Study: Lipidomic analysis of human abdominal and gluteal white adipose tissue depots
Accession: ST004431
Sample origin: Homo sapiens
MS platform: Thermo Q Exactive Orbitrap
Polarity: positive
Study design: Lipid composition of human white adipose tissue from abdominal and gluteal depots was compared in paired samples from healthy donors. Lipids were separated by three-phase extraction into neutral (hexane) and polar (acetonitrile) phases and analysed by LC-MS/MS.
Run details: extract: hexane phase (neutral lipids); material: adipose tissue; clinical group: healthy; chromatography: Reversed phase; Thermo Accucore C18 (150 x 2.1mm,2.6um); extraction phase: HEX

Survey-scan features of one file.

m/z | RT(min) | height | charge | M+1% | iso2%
811.7221 | 14.78 | 1.5e5 | - | - | -
884.7366 | 14.78 | 1.4e5 | - | - | -
811.6431 | 14.78 | 1.2e5 | - | - | -
820.7043 | 14.78 | 1.1e5 | - | - | -
864.6777 | 14.78 | 7.5e4 | - | - | -
661.5390 | 14.83 | 1.2e6 | 1 | 43 | 11
677.5127 | 14.83 | 2.5e5 | 1 | 41 | -
508.5462 | 14.83 | 2.4e5 | - | - | -
889.6918 | 14.83 | 1.3e5 | 1 | 67 | -
603.5345 | 14.83 | 1.2e5 | - | - | -
799.6430 | 14.83 | 8.7e4 | - | - | -
758.6303 | 14.87 | 2.6e5 | 1 | 48 | -
858.7194 | 14.87 | 1.4e5 | - | - | -
785.6493 | 14.87 | 1.2e5 | - | - | -
916.7087 | 14.87 | 9.0e4 | - | - | -
266.1733 | 14.87 | 6.4e4 | - | - | -
632.6349 | 14.92 | 1.0e6 | 1 | 47 | -
638.6568 | 14.92 | 5.9e5 | 1 | 44 | -
654.6169 | 14.92 | 4.4e5 | - | - | -
763.5860 | 14.92 | 1.6e5 | 1 | 51 | -
863.6755 | 14.92 | 1.2e5 | - | - | -
644.4948 | 14.92 | 8.7e4 | - | - | -
922.7726 | 14.92 | 7.6e4 | - | - | -
330.2642 | 14.92 | 6.4e4 | - | - | -
645.5437 | 14.96 | 1.1e6 | 1 | 44 | -
640.5884 | 14.96 | 1.1e6 | 1 | 41 | -
834.7190 | 14.96 | 9.1e5 | 1 | 58 | -
840.6775 | 14.96 | 4.7e5 | - | - | -
744.6137 | 14.96 | 1.9e5 | - | - | -
855.6465 | 14.96 | 1.2e5 | - | - | -
764.6395 | 14.96 | 8.6e4 | - | - | -
651.3361 | 14.96 | 7.9e4 | - | - | -
392.2648 | 14.96 | 7.1e4 | - | - | -
634.6145 | 15.01 | 2.8e5 | - | - | -
681.9973 | 15.01 | 8.7e4 | - | - | -
439.8725 | 15.01 | 8.1e4 | - | - | -
391.1077 | 15.01 | 7.8e4 | - | - | -
808.7031 | 15.05 | 5.1e5 | 1 | 53 | -
813.6581 | 15.05 | 4.0e5 | 1 | 61 | -
911.7237 | 15.05 | 1.3e5 | - | - | -
905.8364 | 15.05 | 1.2e5 | - | - | -
915.7061 | 15.05 | 1.2e5 | - | - | -
839.6740 | 15.10 | 7.7e5 | - | - | -
619.5279 | 15.10 | 4.6e5 | 1 | 37 | -
425.2153 | 15.10 | 2.2e5 | - | - | -
614.5725 | 15.10 | 1.9e5 | - | - | -
417.3461 | 15.10 | 1.1e5 | - | - | -
469.3936 | 15.10 | 1.0e5 | - | - | -
881.7602 | 15.10 | 9.8e4 | - | - | -
342.8690 | 15.10 | 9.7e4 | - | - | -
571.9318 | 15.10 | 9.2e4 | - | - | -
442.1255 | 15.10 | 9.2e4 | - | - | -
285.3347 | 15.10 | 7.3e4 | - | - | -
860.7346 | 15.14 | 9.3e5 | 1 | 60 | -
865.6898 | 15.14 | 8.0e5 | 1 | 62 | -
935.2915 | 15.14 | 3.2e5 | - | - | -
881.6624 | 15.14 | 1.2e5 | - | - | -
852.7963 | 15.14 | 1.1e5 | - | - | -
910.7552 | 15.14 | 1.1e5 | - | - | -
284.9104 | 15.14 | 9.2e4 | - | - | -
289.2740 | 15.14 | 8.7e4 | - | - | -
454.2934 | 15.14 | 8.6e4 | - | - | -
558.8579 | 15.14 | 8.2e4 | - | - | -
648.6294 | 15.18 | 4.6e5 | - | - | -
447.9045 | 15.18 | 3.7e5 | - | - | -
299.1104 | 15.18 | 2.6e5 | - | - | -
909.7187 | 15.18 | 2.4e5 | 1 | 50 | -
336.1290 | 15.18 | 1.7e5 | - | - | -
573.8507 | 15.18 | 1.5e5 | - | - | -
277.2165 | 15.18 | 9.1e4 | - | - | -
479.2623 | 15.18 | 8.9e4 | - | - | -
552.1976 | 15.18 | 8.8e4 | - | - | -
846.7557 | 15.18 | 8.4e4 | - | - | -
377.3267 | 15.18 | 8.4e4 | - | - | -
259.1907 | 15.18 | 7.7e4 | - | - | -
755.5596 | 15.23 | 7.8e5 | 1 | 50 | 17
904.7606 | 15.23 | 5.8e5 | 1 | 59 | -
878.7448 | 15.23 | 4.3e5 | 1 | 64 | -
451.2307 | 15.23 | 3.4e5 | 1 | 27 | -
883.7034 | 15.23 | 1.2e5 | - | - | -
782.6866 | 15.23 | 1.1e5 | - | - | -
319.2846 | 15.23 | 9.4e4 | - | - | -
709.8257 | 15.23 | 9.1e4 | - | - | -
495.8346 | 15.23 | 7.9e4 | - | - | -
480.8413 | 15.23 | 7.2e4 | - | - | -
729.5446 | 15.27 | 1.0e6 | 1 | 51 | 16
930.7758 | 15.27 | 6.0e5 | 1 | 65 | -
781.5757 | 15.27 | 4.7e5 | - | - | -
935.7335 | 15.27 | 2.2e5 | 1 | 64 | -
789.6803 | 15.27 | 1.7e5 | - | - | -
852.7286 | 15.27 | 1.5e5 | - | - | -
853.7298 | 15.27 | 1.4e5 | - | - | -
255.2322 | 15.27 | 1.1e5 | - | - | -
333.3001 | 15.27 | 9.5e4 | - | - | -
726.6239 | 15.27 | 8.9e4 | - | - | -
550.4177 | 15.27 | 8.4e4 | - | - | -
719.8546 | 15.27 | 7.9e4 | - | - | -
628.6012 | 15.36 | 1.3e6 | 1 | 43 | -
703.5286 | 15.36 | 1.1e6 | 1 | 45 | 16
794.6873 | 15.36 | 2.4e5 | 1 | 52 | -
537.5723 | 15.36 | 2.2e5 | - | - | -
799.6415 | 15.36 | 1.9e5 | - | - | -
778.6561 | 15.36 | 1.6e5 | 1 | 61 | -
933.7949 | 15.36 | 9.9e4 | - | - | -
308.2799 | 15.36 | 9.4e4 | - | - | -
429.2609 | 15.36 | 9.3e4 | - | - | -
328.2484 | 15.36 | 8.9e4 | - | - | -
385.1543 | 15.36 | 8.8e4 | - | - | -
328.3577 | 15.36 | 8.0e4 | - | - | -
939.7612 | 15.41 | 1.9e5 | - | - | -
935.8100 | 15.41 | 1.3e5 | - | - | -
804.6717 | 15.41 | 1.3e5 | - | - | -
816.6163 | 15.41 | 1.1e5 | - | - | -
615.9581 | 15.41 | 8.9e4 | - | - | -
807.5905 | 15.45 | 3.1e5 | 1 | 52 | -
349.0604 | 15.45 | 1.1e5 | - | - | -
372.1666 | 15.45 | 9.4e4 | - | - | -
268.1993 | 15.45 | 7.6e4 | - | - | -
791.6172 | 15.50 | 1.1e6 | 1 | 59 | -
628.4998 | 15.50 | 9.1e4 | - | - | -
396.9072 | 15.50 | 7.5e4 | - | - | -
656.5835 | 15.55 | 1.2e6 | 1 | 43 | -
661.5389 | 15.55 | 6.7e5 | - | - | -
1144.3492 | 15.55 | 4.4e5 | 1 | 111 | 104
675.5544 | 15.55 | 2.4e5 | 1 | 39 | -
768.6713 | 15.55 | 1.5e5 | - | - | -
377.3267 | 15.55 | 7.1e4 | - | - | -
886.7502 | 15.59 | 9.7e5 | 1 | 60 | -
891.7060 | 15.59 | 8.4e5 | 1 | 64 | -
782.5819 | 15.59 | 3.8e5 | 1 | 44 | -
784.6454 | 15.59 | 3.7e5 | 1 | 52 | -
789.6008 | 15.59 | 2.5e5 | 1 | 53 | -
787.5392 | 15.59 | 2.3e5 | - | - | -
505.8640 | 15.59 | 1.8e5 | - | - | -
909.7923 | 15.59 | 1.3e5 | - | - | -
907.6775 | 15.59 | 1.2e5 | - | - | -
433.3318 | 15.59 | 8.7e4 | - | - | -
311.2569 | 15.59 | 7.2e4 | - | - | -
648.6303 | 15.63 | 1.2e6 | 1 | 41 | -
670.6123 | 15.63 | 8.4e5 | 1 | 46 | -
622.6144 | 15.63 | 7.1e5 | 1 | 41 | -
644.5964 | 15.63 | 5.3e5 | 1 | 45 | -
441.2982 | 15.63 | 3.6e5 | - | - | -
836.6777 | 15.63 | 2.3e5 | 1 | 54 | -
841.6332 | 15.63 | 1.8e5 | 1 | 57 | -
269.2267 | 15.63 | 1.8e5 | - | - | -
270.2794 | 15.63 | 1.0e5 | - | - | -
269.2478 | 15.63 | 9.9e4 | - | - | -
822.7185 | 15.63 | 9.4e4 | - | - | -
391.1077 | 15.63 | 8.4e4 | - | - | -
424.2031 | 15.63 | 7.2e4 | - | - | -
536.1664 | 15.68 | 1.6e5 | - | - | -
834.6106 | 15.72 | 1.5e5 | - | - | -
743.5601 | 15.72 | 1.4e5 | - | - | -
928.7591 | 15.72 | 1.1e5 | - | - | -
370.1289 | 15.72 | 1.0e5 | - | - | -
414.2700 | 15.77 | 1.1e6 | - | - | -
722.6302 | 15.77 | 9.3e5 | 1 | 47 | -
727.5858 | 15.77 | 6.0e5 | 1 | 50 | -
536.4386 | 15.77 | 4.9e5 | 1 | 40 | -
546.8320 | 15.77 | 1.2e5 | - | - | -
378.9009 | 15.77 | 7.8e4 | - | - | -
810.6620 | 15.81 | 5.1e5 | 1 | 56 | -
423.1994 | 15.81 | 3.6e5 | - | - | -
815.6173 | 15.81 | 3.1e5 | - | - | -
437.8757 | 15.81 | 2.3e5 | - | - | -
412.8537 | 15.81 | 1.0e5 | - | - | -
696.6145 | 15.86 | 7.2e5 | 1 | 49 | -
701.5700 | 15.86 | 4.7e5 | 1 | 53 | -
488.8731 | 15.86 | 3.3e5 | - | - | -
717.5429 | 15.86 | 8.2e4 | - | - | -
886.6998 | 15.90 | 1.3e5 | - | - | -
753.6013 | 15.95 | 4.1e5 | 1 | 54 | -
779.6164 | 15.95 | 2.7e5 | 1 | 46 | -
848.7345 | 15.95 | 2.1e5 | - | - | -
853.6900 | 15.95 | 1.6e5 | - | - | -
830.6894 | 15.95 | 9.9e4 | - | - | -
415.1063 | 15.95 | 9.1e4 | - | - | -
843.7039 | 15.99 | 1.2e6 | 1 | 53 | 18
912.7666 | 15.99 | 7.9e5 | 1 | 66 | -
620.6343 | 15.99 | 7.1e5 | 1 | 40 | -
810.7178 | 15.99 | 3.9e5 | 1 | 59 | -
815.6719 | 15.99 | 3.0e5 | 1 | 62 | -
257.1902 | 15.99 | 1.2e5 | - | - | -
917.7216 | 16.04 | 7.4e5 | 1 | 58 | -
748.6454 | 16.04 | 5.9e5 | 1 | 54 | -
774.6603 | 16.04 | 4.5e5 | 1 | 52 | -
911.7050 | 16.04 | 4.2e5 | 1 | 38 | -
944.7410 | 16.04 | 2.0e5 | - | - | -
822.7193 | 16.04 | 1.7e5 | - | - | -
941.8018 | 16.04 | 1.4e5 | - | - | -
939.7862 | 16.04 | 1.3e5 | - | - | -
651.8672 | 16.04 | 1.2e5 | - | - | -
329.0053 | 16.08 | 7.2e5 | - | - | -
1008.3083 | 16.08 | 5.6e5 | 1 | 93 | 83
812.7303 | 16.08 | 3.8e5 | - | - | -
817.6867 | 16.08 | 3.0e5 | - | - | -
425.1350 | 16.08 | 2.4e5 | - | - | -
515.8924 | 16.08 | 2.3e5 | - | - | -
879.7053 | 16.08 | 2.1e5 | - | - | -
